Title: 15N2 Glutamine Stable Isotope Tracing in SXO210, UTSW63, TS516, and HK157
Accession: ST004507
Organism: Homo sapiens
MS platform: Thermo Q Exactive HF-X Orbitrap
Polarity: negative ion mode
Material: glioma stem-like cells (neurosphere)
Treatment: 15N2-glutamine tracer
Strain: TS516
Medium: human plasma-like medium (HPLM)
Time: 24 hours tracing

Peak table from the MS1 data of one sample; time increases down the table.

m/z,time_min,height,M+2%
132.923,1.62,9.3e4,-
384.833,1.62,4.5e4,-
212.004,1.62,3.8e4,-
125.024,1.64,2.3e5,-
463.265,1.64,1.3e5,-
195.014,1.64,8.9e4,-
479.297,1.64,6.0e4,-
94.985,1.64,3.6e4,-
94.963,1.66,1.8e5,-
342.228,1.66,7.2e4,-
261.029,1.66,4.4e4,-
159.031,1.66,4.4e4,-
100.945,1.68,5.8e5,-
181.035,1.68,1.2e5,-
127.003,1.68,7.7e4,-
188.010,1.68,6.4e4,-
289.011,1.68,5.3e4,-
96.960,1.68,4.5e4,-
203.021,1.68,4.0e4,-
96.977,1.70,3.2e5,-
329.190,1.70,2.3e5,-
209.029,1.70,1.9e5,-
436.283,1.70,1.6e5,-
351.038,1.70,1.0e5,-
224.034,1.70,9.9e4,-
255.087,1.70,9.3e4,-
165.007,1.70,7.8e4,-
156.007,1.70,6.8e4,-
117.034,1.70,6.8e4,-
344.244,1.70,5.7e4,-
120.038,1.70,5.5e4,-
135.031,1.70,4.3e4,-
160.949,1.70,4.1e4,-
160.015,1.72,2.1e5,-
94.997,1.72,2.0e5,-
367.052,1.72,1.9e5,-
224.861,1.72,1.2e5,-
174.509,1.72,6.8e4,-
554.346,1.72,6.2e4,-
164.049,1.72,5.6e4,-
223.099,1.72,5.4e4,-
155.037,1.72,4.4e4,-
78.967,1.72,4.2e4,-
289.101,1.74,6.6e5,-
195.079,1.74,2.1e5,-
478.294,1.74,1.9e5,-
85.004,1.74,9.0e4,-
321.220,1.74,6.7e4,-
137.991,1.74,6.2e4,-
355.073,1.74,6.2e4,-
187.025,1.74,6.1e4,-
74.007,1.74,6.1e4,-
580.361,1.74,4.5e4,-
200.129,1.76,5.9e5,-
129.092,1.76,4.8e5,-
206.012,1.76,3.5e5,-
163.076,1.76,3.2e5,-
85.999,1.76,1.4e5,-
169.030,1.76,1.1e5,-
196.026,1.76,1.1e5,-
109.025,1.76,6.5e4,-
126.031,1.76,6.3e4,-
481.313,1.76,4.7e4,-
294.179,1.76,4.7e4,-
418.068,1.76,4.2e4,-
100.927,1.78,7.3e5,-
100.964,1.78,6.4e5,-
80.965,1.78,3.3e5,-
102.950,1.78,2.6e5,-
236.861,1.78,2.5e5,-
220.887,1.78,2.3e5,-
261.036,1.78,1.8e5,-
121.004,1.78,1.8e5,-
238.858,1.78,1.8e5,-
183.926,1.78,1.0e5,-
212.027,1.78,9.5e4,-
300.890,1.78,7.2e4,-
122.022,1.78,6.6e4,-
166.978,1.78,6.5e4,-
179.024,1.78,5.5e4,-
214.027,1.78,5.5e4,-
198.014,1.78,4.9e4,-
183.102,1.78,4.6e4,-
142.929,1.78,4.2e4,-
283.255,1.78,4.1e4,-
77.594,1.78,3.9e4,-
186.113,1.78,3.6e4,-
100.927,1.80,7.0e5,-
224.040,1.80,4.5e5,-
82.954,1.80,2.7e5,-
224.862,1.80,2.3e5,-
145.999,1.80,2.1e5,-
148.015,1.80,1.7e5,-
235.971,1.80,1.4e5,-
182.521,1.80,1.1e5,-
84.951,1.80,1.0e5,-
136.948,1.80,9.9e4,-
464.314,1.80,9.1e4,-
114.010,1.80,8.7e4,-
125.002,1.80,8.0e4,-
77.969,1.80,7.6e4,-
463.766,1.80,6.7e4,-
185.057,1.80,6.0e4,-
115.015,1.80,4.7e4,-
110.036,1.80,4.6e4,-
255.238,1.80,4.5e4,-
212.038,1.80,4.2e4,-
171.102,1.81,4.3e5,-
186.013,1.81,3.3e5,-
94.998,1.81,2.0e5,-
212.079,1.81,1.7e5,-
218.010,1.81,1.3e5,-
138.002,1.81,1.3e5,-
136.991,1.81,1.0e5,-
210.005,1.81,8.6e4,-
215.021,1.81,7.6e4,-
180.024,1.81,7.5e4,-
127.003,1.81,7.2e4,-
173.515,1.81,6.0e4,-
135.974,1.81,5.9e4,-
385.113,1.81,5.3e4,-
94.975,1.81,4.3e4,-
112.985,1.83,5.5e5,-
213.963,1.83,4.9e5,-
153.020,1.83,1.9e5,-
157.999,1.83,1.1e5,-
449.249,1.83,1.1e5,-
462.299,1.83,1.1e5,-
111.009,1.83,8.8e4,-
137.996,1.83,7.7e4,-
126.019,1.83,5.6e4,-
836.543,1.83,5.5e4,-
223.020,1.83,4.3e4,-
114.936,1.85,2.1e5,-
138.941,1.85,5.5e4,-
141.937,1.85,4.3e4,-
209.932,1.85,3.9e4,-
213.186,1.85,3.6e4,-
186.997,1.87,2.2e5,-
452.278,1.87,1.1e5,-
115.920,1.87,8.1e4,-
188.010,1.87,6.0e4,-
497.167,1.87,5.8e4,-
182.964,1.87,4.4e4,-
166.054,1.89,6.5e5,-
129.055,1.89,5.0e5,-
96.977,1.89,3.2e5,-
248.581,1.89,2.8e5,-
213.018,1.89,2.1e5,-
212.080,1.89,1.4e5,-
197.049,1.89,1.4e5,-
182.019,1.89,8.0e4,-
209.003,1.89,7.2e4,-
479.297,1.89,5.3e4,-
136.969,1.89,5.3e4,-
298.156,1.89,5.2e4,-
285.126,1.91,4.0e5,-
232.037,1.91,3.6e5,-
149.994,1.91,2.7e5,-
100.004,1.91,2.2e5,-
204.019,1.91,1.8e5,-
139.938,1.91,1.8e5,-
211.964,1.91,1.6e5,-
212.015,1.91,1.1e5,-
422.327,1.91,1.1e5,-
126.009,1.91,1.1e5,-
102.019,1.91,9.6e4,-
135.986,1.91,7.4e4,-
145.087,1.91,7.4e4,-
599.320,1.91,7.3e4,-
160.512,1.91,7.1e4,-
184.964,1.91,6.0e4,-
140.986,1.91,6.0e4,-
185.006,1.91,4.8e4,-
135.031,1.91,4.8e4,-
701.532,1.91,4.7e4,-
344.244,1.91,4.4e4,-
170.996,1.91,4.0e4,-
883.534,1.91,3.9e4,-
141.923,1.93,6.6e4,-
101.042,1.93,5.7e4,-
242.106,1.93,5.4e4,-
185.154,1.93,4.6e4,-
125.026,1.95,3.5e5,-
124.996,1.95,2.1e5,-
120.035,1.95,1.4e5,-
264.158,1.95,1.3e5,-
129.029,1.95,1.1e5,-
204.005,1.95,9.5e4,-
342.228,1.95,8.3e4,-
225.007,1.95,6.8e4,-
621.304,1.95,6.4e4,-
222.975,1.95,5.5e4,-
307.112,1.95,4.9e4,-
762.585,1.95,4.6e4,-
194.020,1.95,4.6e4,-
187.026,1.95,4.2e4,-
197.010,1.97,3.9e5,-
174.007,1.97,3.2e5,-
272.032,1.97,2.0e5,-
